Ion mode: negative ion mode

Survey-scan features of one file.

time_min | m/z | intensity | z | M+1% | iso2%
0.17 | 250.944 | 3.8e1 | - | - | -
0.24 | 137.006 | 2.0e1 | - | - | -
0.39 | 160.892 | 5.3e1 | - | - | -
0.42 | 304.789 | 2.7e1 | - | - | -
0.48 | 248.941 | 3.9e1 | - | - | -
0.48 | 246.935 | 2.8e1 | - | - | -
0.53 | 218.829 | 1.7e1 | - | - | -
0.54 | 164.895 | 4.3e1 | - | - | -
0.54 | 308.786 | 2.8e1 | - | - | -
0.58 | 160.893 | 5.8e1 | - | - | -
0.58 | 158.894 | 4.3e1 | - | - | -
0.61 | 137.011 | 2.0e1 | - | - | -
0.71 | 988.710 | 6.0e1 | - | - | -
0.73 | 694.788 | 9.3e2 | - | - | -
0.73 | 808.769 | 8.9e2 | 1 | 32 | 26
0.73 | 938.728 | 6.5e2 | - | - | -
0.73 | 792.792 | 5.0e2 | 1 | 39 | 45
0.73 | 1068.689 | 4.6e2 | 1 | 44 | 41
0.73 | 662.833 | 4.6e2 | 1 | 40 | 44
0.73 | 954.706 | 4.2e2 | - | - | -
0.73 | 922.751 | 4.1e2 | 1 | 45 | 47
0.73 | 1198.648 | 3.9e2 | 1 | 40 | -
0.73 | 1052.707 | 3.9e2 | 1 | 59 | 49
0.73 | 1182.670 | 3.1e2 | - | - | -
0.73 | 1328.605 | 2.6e2 | 1 | 45 | 39
0.73 | 680.810 | 2.6e2 | - | - | -
0.73 | 1084.668 | 2.5e2 | 1 | 31 | -
0.73 | 1312.628 | 2.4e2 | 1 | 77 | 63
0.73 | 516.899 | 2.2e2 | - | - | -
0.73 | 1184.666 | 2.2e2 | 1 | 53 | -
0.73 | 940.732 | 2.0e2 | - | - | -
0.73 | 1458.571 | 1.6e2 | 1 | 54 | -
0.73 | 1444.587 | 1.6e2 | 1 | 60 | -
0.73 | 1036.734 | 1.5e2 | - | - | -
0.73 | 906.772 | 1.3e2 | - | - | -
0.73 | 552.849 | 1.3e2 | - | - | -
0.73 | 422.891 | 9.6e1 | - | - | -
0.73 | 1191.655 | 9.4e1 | - | - | -
0.73 | 796.784 | 7.7e1 | - | - | -
0.73 | 666.825 | 7.0e1 | - | - | -
0.73 | 647.856 | 6.2e1 | - | - | -
0.73 | 1436.592 | 6.2e1 | - | - | -
0.75 | 548.852 | 1.4e3 | 1 | 25 | 24
0.75 | 288.933 | 1.3e3 | - | - | -
0.75 | 564.830 | 1.3e3 | - | - | -
0.75 | 272.957 | 1.3e3 | - | - | -
0.75 | 304.911 | 1.3e3 | - | - | -
0.75 | 434.871 | 1.2e3 | 1 | 11 | -
0.75 | 418.893 | 1.1e3 | 1 | 27 | 27
0.75 | 678.811 | 1.0e3 | - | - | -
0.75 | 824.747 | 7.3e2 | - | - | -
0.75 | 532.876 | 6.6e2 | 1 | 38 | -
0.75 | 273.962 | 5.3e2 | - | - | -
0.75 | 274.958 | 5.0e2 | - | - | -
0.75 | 289.940 | 3.5e2 | - | - | -
0.75 | 290.938 | 3.2e2 | - | - | -
0.75 | 404.918 | 2.6e2 | 1 | 26 | -
0.75 | 1214.627 | 1.9e2 | - | - | -
0.75 | 1427.604 | 1.4e2 | 1 | 88 | -
0.75 | 518.898 | 1.3e2 | - | - | -
0.75 | 305.921 | 1.2e2 | - | - | -
0.75 | 1167.691 | 1.2e2 | - | - | -
0.75 | 942.723 | 1.1e2 | - | - | -
0.75 | 306.918 | 1.0e2 | - | - | -
0.75 | 828.741 | 1.0e2 | - | - | -
0.75 | 1248.636 | 9.4e1 | - | - | -
0.75 | 1588.518 | 9.3e1 | - | - | -
0.75 | 1299.645 | 8.2e1 | - | - | -
0.75 | 1218.621 | 7.5e1 | - | - | -
0.75 | 1332.601 | 7.4e1 | - | - | -
0.75 | 118.966 | 6.6e1 | - | - | -
0.75 | 1346.586 | 5.2e1 | - | - | -
0.77 | 174.954 | 6.4e2 | - | - | -
0.77 | 146.960 | 2.4e2 | - | - | -
0.77 | 1336.594 | 5.6e1 | - | - | -
0.78 | 158.977 | 4.2e2 | - | - | -
0.82 | 333.057 | 1.0e2 | - | - | -
0.85 | 225.925 | 3.2e2 | - | - | -
0.87 | 209.948 | 7.1e1 | - | - | -
0.87 | 107.993 | 5.8e1 | - | - | -
0.88 | 549.054 | 2.1e1 | - | - | -
0.90 | 565.048 | 2.1e2 | - | - | -
0.90 | 195.906 | 5.0e1 | - | - | -
0.92 | 197.907 | 1.4e2 | - | - | -
0.92 | 245.895 | 1.0e2 | - | - | -
0.92 | 199.903 | 5.5e1 | - | - | -
0.94 | 404.102 | 1.6e3 | - | - | -
0.95 | 436.040 | 1.5e3 | 1 | 22 | 23
0.95 | 341.108 | 5.3e2 | - | - | -
0.95 | 603.009 | 7.4e1 | - | - | -
0.97 | 133.011 | 6.2e2 | - | - | -
0.97 | 115.002 | 3.4e2 | 1 | 9 | -
0.97 | 135.020 | 2.8e1 | - | - | -
0.97 | 268.936 | 2.5e1 | - | - | -
0.99 | 396.920 | 2.5e1 | - | - | -
1.00 | 360.916 | 6.0e1 | - | - | -
1.00 | 248.949 | 1.9e1 | - | - | -
1.02 | 394.917 | 5.7e1 | - | - | -
1.02 | 429.867 | 2.5e1 | - | - | -
1.02 | 177.928 | 2.5e1 | - | - | -
1.02 | 246.940 | 2.1e1 | - | - | -
1.04 | 514.901 | 2.7e1 | - | - | -
1.04 | 516.905 | 2.3e1 | - | - | -
1.05 | 210.908 | 7.1e1 | - | - | -
1.05 | 448.830 | 3.4e1 | - | - | -
1.05 | 319.950 | 2.5e1 | - | - | -
1.05 | 156.895 | 2.0e1 | - | - | -
1.07 | 260.894 | 5.1e1 | - | - | -
1.07 | 344.939 | 4.4e1 | - | - | -
1.07 | 452.829 | 4.2e1 | - | - | -
1.07 | 402.790 | 3.6e1 | - | - | -
1.09 | 218.907 | 5.6e1 | - | - | -
1.09 | 262.935 | 5.4e1 | - | - | -
1.09 | 360.912 | 4.9e1 | - | - | -
1.09 | 447.837 | 4.2e1 | - | - | -
1.09 | 264.932 | 2.3e1 | - | - | -
1.09 | 489.817 | 2.1e1 | - | - | -
1.11 | 213.905 | 9.3e1 | - | - | -
1.11 | 214.903 | 8.7e1 | - | - | -
1.11 | 210.905 | 6.7e1 | - | - | -
1.11 | 215.906 | 5.9e1 | - | - | -
1.11 | 391.917 | 5.3e1 | - | - | -
1.11 | 450.830 | 4.8e1 | - | - | -
1.11 | 392.913 | 4.3e1 | - | - | -
1.11 | 212.903 | 4.2e1 | - | - | -
1.11 | 444.836 | 3.9e1 | - | - | -
1.11 | 446.838 | 3.8e1 | - | - | -
1.11 | 404.780 | 3.5e1 | - | - | -
1.11 | 449.838 | 3.5e1 | - | - | -
1.11 | 258.890 | 3.5e1 | - | - | -
1.11 | 514.895 | 3.1e1 | - | - | -
1.11 | 375.859 | 2.9e1 | - | - | -
1.11 | 257.894 | 2.6e1 | - | - | -
1.11 | 259.895 | 2.4e1 | - | - | -
1.11 | 185.963 | 2.2e1 | - | - | -
1.12 | 322.957 | 1.6e2 | 1 | 10 | 44
1.12 | 216.905 | 1.2e2 | - | - | -
1.12 | 402.785 | 4.7e1 | - | - | -
1.12 | 403.784 | 3.5e1 | - | - | -
1.12 | 248.944 | 3.5e1 | - | - | -
1.12 | 390.918 | 2.4e1 | - | - | -
1.12 | 116.009 | 2.1e1 | - | - | -
1.12 | 408.791 | 2.0e1 | - | - | -
1.14 | 488.821 | 3.2e1 | - | - | -
1.14 | 401.793 | 2.8e1 | - | - | -
1.14 | 378.875 | 2.6e1 | - | - | -
1.16 | 406.780 | 2.5e1 | - | - | -
1.19 | 175.025 | 5.8e1 | - | - | -
1.21 | 248.940 | 2.8e1 | - | - | -
1.26 | 137.010 | 1.7e1 | - | - | -
1.28 | 304.787 | 1.9e1 | - | - | -
1.36 | 167.020 | 3.7e1 | - | - | -
1.36 | 246.937 | 2.9e1 | - | - | -
1.43 | 427.958 | 3.4e1 | - | - | -
1.43 | 359.993 | 2.4e1 | - | - | -
1.45 | 306.076 | 2.9e2 | - | - | -
1.45 | 191.018 | 9.8e1 | - | - | -
1.45 | 358.986 | 4.3e1 | - | - | -
1.45 | 913.281 | 3.3e1 | - | - | -
1.45 | 248.938 | 3.0e1 | - | - | -
1.45 | 402.943 | 2.5e1 | - | - | -
1.46 | 436.038 | 1.9e3 | - | - | -
1.46 | 111.009 | 8.1e1 | - | - | -
1.46 | 406.948 | 2.9e1 | - | - | -
1.46 | 317.897 | 2.4e1 | - | - | -
1.48 | 438.042 | 7.4e2 | 1 | 17 | -
1.48 | 437.048 | 6.3e2 | - | - | -
1.48 | 491.963 | 9.2e1 | - | - | -
1.48 | 563.922 | 6.4e1 | - | - | -
1.48 | 372.046 | 6.0e1 | - | - | -
1.48 | 315.904 | 2.2e1 | - | - | -
1.50 | 534.966 | 3.2e1 | - | - | -
1.55 | 250.945 | 3.4e1 | - | - | -
1.56 | 304.790 | 2.2e1 | - | - | -
1.58 | 302.784 | 2.0e1 | - | - | -
1.60 | 692.870 | 7.0e1 | - | - | -
1.60 | 164.896 | 4.6e1 | - | - | -
1.60 | 246.940 | 4.5e1 | - | - | -
1.60 | 430.829 | 2.8e1 | - | - | -
1.60 | 576.869 | 2.2e1 | - | - | -
1.62 | 402.946 | 3.4e2 | - | - | -
1.62 | 515.950 | 2.0e2 | - | - | -
1.62 | 115.003 | 1.5e2 | - | - | -
1.62 | 260.894 | 6.4e1 | - | - | -
1.62 | 400.946 | 6.2e1 | - | - | -
1.62 | 159.894 | 5.5e1 | - | - | -
1.62 | 262.904 | 2.2e1 | - | - | -
1.62 | 406.794 | 2.0e1 | - | - | -
1.62 | 154.963 | 2.0e1 | - | - | -
1.63 | 404.943 | 1.3e2 | - | - | -
1.63 | 286.934 | 1.2e2 | - | - | -
1.63 | 445.944 | 8.5e1 | - | - | -
1.63 | 257.895 | 4.5e1 | - | - | -
1.63 | 254.893 | 4.2e1 | - | - | -
1.63 | 158.894 | 3.6e1 | - | - | -
1.63 | 572.877 | 3.5e1 | - | - | -
1.63 | 250.942 | 3.4e1 | - | - | -
1.63 | 406.943 | 3.1e1 | - | - | -
1.65 | 160.893 | 6.1e1 | - | - | -
1.65 | 248.943 | 4.1e1 | - | - | -
1.65 | 622.881 | 2.8e1 | - | - | -
1.65 | 172.914 | 2.0e1 | - | - | -
1.67 | 161.897 | 3.7e1 | - | - | -
1.67 | 443.836 | 1.8e1 | - | - | -
1.67 | 310.802 | 1.8e1 | - | - | -
1.68 | 308.785 | 1.7e1 | - | - | -
1.72 | 137.009 | 1.7e1 | - | - | -
1.73 | 248.939 | 3.9e1 | - | - | -
1.75 | 246.935 | 3.7e1 | - | - | -
1.79 | 302.787 | 2.3e1 | - | - | -
1.79 | 247.938 | 1.9e1 | - | - | -
1.84 | 763.213 | 6.5e1 | - | - | -
1.87 | 513.148 | 5.9e1 | - | - | -
1.90 | 247.942 | 1.8e1 | - | - | -
1.96 | 1059.326 | 5.7e1 | - | - | -
1.96 | 304.785 | 1.8e1 | - | - | -
1.97 | 450.057 | 1.1e3 | 1 | 18 | 21
1.99 | 158.893 | 3.6e1 | - | - | -
1.99 | 190.890 | 1.8e1 | - | - | -
2.01 | 130.088 | 1.8e1 | - | - | -
2.04 | 161.894 | 4.1e1 | - | - | -
2.07 | 645.193 | 2.8e1 | - | - | -
2.09 | 1323.419 | 5.6e1 | - | - | -
2.09 | 164.895 | 4.1e1 | - | - | -
2.11 | 144.896 | 1.7e1 | - | - | -
2.13 | 302.787 | 2.1e1 | - | - | -
2.14 | 250.943 | 3.0e1 | - | - | -
2.21 | 305.783 | 1.9e1 | - | - | -
2.23 | 250.947 | 2.7e1 | - | - | -
2.26 | 146.900 | 2.7e1 | - | - | -
2.28 | 164.898 | 3.9e1 | - | - | -
2.31 | 306.784 | 2.0e1 | - | - | -
2.40 | 246.938 | 2.9e1 | - | - | -
2.41 | 307.790 | 2.1e1 | - | - | -
2.45 | 156.895 | 4.9e1 | - | - | -
2.47 | 305.789 | 1.8e1 | - | - | -
2.48 | 302.787 | 2.0e1 | - | - | -
2.52 | 248.941 | 3.3e1 | - | - | -
2.53 | 250.940 | 2.7e1 | - | - | -
2.55 | 480.978 | 6.1e1 | - | - | -
2.57 | 477.031 | 7.0e1 | - | - | -
2.62 | 315.073 | 9.5e1 | - | - | -
2.62 | 158.892 | 3.6e1 | - | - | -
2.64 | 247.939 | 1.8e1 | - | - | -
2.64 | 143.900 | 1.7e1 | - | - | -
2.74 | 304.789 | 2.1e1 | - | - | -
2.77 | 137.009 | 2.2e1 | - | - | -
2.77 | 143.897 | 2.0e1 | - | - | -
2.82 | 478.087 | 8.9e2 | - | - | -
2.82 | 315.071 | 4.9e2 | - | - | -
2.84 | 156.893 | 4.8e1 | - | - | -
2.84 | 305.791 | 2.2e1 | - | - | -
2.87 | 146.898 | 2.7e1 | - | - | -
2.91 | 306.786 | 2.2e1 | - | - | -
2.92 | 246.937 | 3.6e1 | - | - | -
2.92 | 250.943 | 3.1e1 | - | - | -
2.92 | 304.786 | 2.5e1 | - | - | -
2.98 | 164.895 | 4.7e1 | - | - | -
2.98 | 302.788 | 2.2e1 | - | - | -
2.98 | 303.792 | 1.7e1 | - | - | -
2.99 | 148.899 | 1.8e1 | - | - | -
3.01 | 146.901 | 3.0e1 | - | - | -
3.03 | 306.078 | 2.5e1 | - | - | -
3.08 | 420.043 | 1.7e3 | - | - | -
3.09 | 436.042 | 2.9e2 | - | - | -
3.09 | 140.899 | 1.8e1 | - | - | -
3.16 | 286.067 | 2.7e2 | - | - | -
3.16 | 388.982 | 7.0e1 | - | - | -
3.16 | 302.794 | 1.7e1 | - | - | -
3.20 | 164.898 | 3.1e1 | - | - | -
3.23 | 306.782 | 1.7e1 | - | - | -
3.25 | 250.943 | 2.6e1 | - | - | -
3.26 | 248.936 | 3.2e1 | - | - | -
3.32 | 146.898 | 2.8e1 | - | - | -
3.33 | 144.898 | 2.0e1 | - | - | -
3.35 | 492.102 | 3.2e3 | 1 | 28 | -
3.37 | 450.058 | 4.8e2 | - | - | -
3.37 | 574.937 | 2.2e2 | - | - | -
3.37 | 548.987 | 1.6e2 | - | - | -
3.37 | 572.936 | 1.5e2 | - | - | -
3.37 | 463.052 | 1.4e2 | - | - | -
3.37 | 576.938 | 1.2e2 | - | - | -
3.37 | 650.905 | 5.5e1 | - | - | -
3.37 | 505.983 | 2.9e1 | - | - | -
3.38 | 506.968 | 3.0e1 | - | - | -
3.40 | 537.198 | 7.9e1 | - | - | -
3.42 | 285.062 | 2.6e2 | - | - | -
3.47 | 148.902 | 2.0e1 | - | - | -
3.50 | 190.891 | 1.7e1 | - | - | -
3.54 | 755.203 | 2.1e2 | - | - | -
3.54 | 160.893 | 6.9e1 | - | - | -
3.55 | 143.896 | 1.9e1 | - | - | -
3.57 | 305.789 | 2.1e1 | - | - | -
3.59 | 143.901 | 1.9e1 | - | - | -
3.62 | 158.895 | 3.1e1 | - | - | -
3.62 | 137.012 | 1.9e1 | - | - | -
3.66 | 306.788 | 1.9e1 | - | - | -
3.67 | 140.901 | 2.0e1 | - | - | -
3.69 | 148.898 | 1.8e1 | - | - | -
3.72 | 739.210 | 9.4e3 | 1 | 26 | -
3.72 | 843.136 | 2.3e2 | - | - | -
3.72 | 885.107 | 2.0e2 | - | - | -
3.72 | 842.142 | 1.6e2 | - | - | -
3.72 | 884.103 | 1.1e2 | - | - | -
3.72 | 508.104 | 3.0e1 | - | - | -
3.74 | 158.892 | 4.2e1 | - | - | -
3.76 | 450.055 | 2.6e2 | - | - | -
3.76 | 435.063 | 1.3e2 | - | - | -
3.79 | 385.115 | 3.8e2 | - | - | -
3.81 | 551.175 | 4.3e1 | - | - | -
3.86 | 231.067 | 5.6e2 | - | - | -
3.88 | 140.901 | 1.8e1 | - | - | -
3.89 | 477.057 | 3.5e3 | - | - | -
3.89 | 478.067 | 1.2e3 | - | - | -
3.89 | 479.065 | 8.9e2 | - | - | -
3.89 | 873.165 | 5.6e2 | - | - | -
3.89 | 509.054 | 2.8e2 | - | - | -
3.89 | 481.062 | 2.8e2 | - | - | -
3.89 | 580.986 | 7.7e1 | - | - | -
3.89 | 304.787 | 2.1e1 | - | - | -
3.91 | 755.195 | 1.8e1 | - | - | -
3.93 | 385.116 | 2.6e2 | - | - | -
3.93 | 389.125 | 9.2e1 | - | - | -
3.93 | 551.179 | 9.0e1 | - | - | -
3.93 | 441.031 | 2.4e1 | - | - | -
3.96 | 609.147 | 2.4e2 | - | - | -
3.96 | 519.188 | 1.2e2 | - | - | -
3.98 | 431.193 | 4.2e2 | 1 | 26 | -
3.98 | 487.111 | 7.0e1 | - | - | -
3.98 | 143.897 | 2.2e1 | - | - | -
4.01 | 355.110 | 6.7e1 | - | - | -
4.01 | 879.325 | 3.5e1 | - | - | -
4.06 | 308.786 | 1.9e1 | - | - | -
4.08 | 755.203 | 7.9e1 | - | - | -
4.10 | 246.937 | 2.3e1 | - | - | -
4.10 | 305.791 | 2.0e1 | - | - | -
4.10 | 140.899 | 1.8e1 | - | - | -
4.17 | 209.044 | 2.8e2 | - | - | -
4.17 | 133.013 | 1.5e2 | - | - | -
4.22 | 158.893 | 4.4e1 | - | - | -
4.23 | 1188.323 | 1.4e2 | - | - | -
4.25 | 593.149 | 4.0e3 | 1 | 37 | -
4.25 | 695.076 | 2.5e2 | - | - | -
4.25 | 736.050 | 1.3e2 | - | - | -
4.25 | 738.052 | 9.7e1 | - | - | -
4.25 | 693.074 | 8.3e1 | - | - | -
4.25 | 799.000 | 3.2e1 | - | - | -
4.28 | 143.899 | 2.4e1 | - | - | -
4.34 | 739.209 | 1.6e2 | - | - | -
4.34 | 825.247 | 1.3e2 | 1 | 42 | -
4.34 | 302.786 | 2.1e1 | - | - | -
4.34 | 344.863 | 1.7e1 | - | - | -
4.35 | 146.899 | 3.6e1 | - | - | -
4.39 | 248.942 | 2.8e1 | - | - | -
4.42 | 148.904 | 1.8e1 | - | - | -
4.42 | 144.895 | 1.7e1 | - | - | -
4.44 | 813.315 | 7.3e1 | - | - | -
4.44 | 190.888 | 1.8e1 | - | - | -
4.47 | 246.940 | 2.7e1 | - | - | -
4.47 | 308.785 | 2.1e1 | - | - | -
4.49 | 447.055 | 6.0e1 | - | - | -
4.51 | 464.072 | 1.8e2 | - | - | -
4.51 | 160.894 | 5.9e1 | - | - | -
4.52 | 144.899 | 2.6e1 | - | - | -
4.52 | 304.788 | 2.5e1 | - | - | -
4.54 | 306.786 | 2.2e1 | - | - | -
4.56 | 143.900 | 2.9e1 | - | - | -
4.57 | 302.787 | 2.2e1 | - | - | -
4.57 | 148.899 | 1.9e1 | - | - | -
4.59 | 577.154 | 1.2e4 | 1 | 24 | -
4.59 | 725.077 | 5.0e2 | - | - | -
4.59 | 723.049 | 3.4e2 | 1 | 30 | -
4.59 | 721.046 | 2.4e2 | - | - | -
4.59 | 720.049 | 2.3e2 | - | - | -
4.59 | 722.051 | 2.3e2 | - | - | -
4.59 | 822.976 | 4.3e1 | - | - | -
4.59 | 731.061 | 1.8e1 | - | - | -
4.61 | 907.328 | 3.3e1 | - | - | -
4.64 | 160.892 | 7.4e1 | - | - | -
4.64 | 140.900 | 2.0e1 | - | - | -
4.68 | 246.939 | 2.4e1 | - | - | -
4.69 | 306.792 | 2.2e1 | - | - | -
4.71 | 137.008 | 2.3e1 | - | - | -
4.74 | 717.277 | 8.2e1 | - | - | -
4.78 | 389.125 | 1.6e2 | - | - | -
4.78 | 595.197 | 2.3e1 | - | - | -
4.81 | 1375.340 | 2.3e1 | - | - | -
4.85 | 677.133 | 6.0e2 | 1 | 58 | -
4.85 | 505.134 | 1.7e2 | - | - | -
4.85 | 876.962 | 4.7e1 | - | - | -
4.85 | 509.956 | 3.8e1 | - | - | -
4.86 | 735.073 | 1.8e3 | 1 | 35 | 49
4.86 | 679.151 | 1.4e3 | 1 | 38 | -
4.86 | 1075.154 | 1.1e3 | 1 | 44 | 52
4.86 | 677.138 | 9.3e2 | 1 | 38 | -
4.86 | 732.065 | 8.9e2 | - | - | -
4.86 | 340.079 | 8.7e2 | - | - | -
4.86 | 224.068 | 7.2e2 | - | - | -
4.86 | 807.033 | 7.2e2 | 1 | 37 | -
4.86 | 733.069 | 7.0e2 | 1 | 36 | -
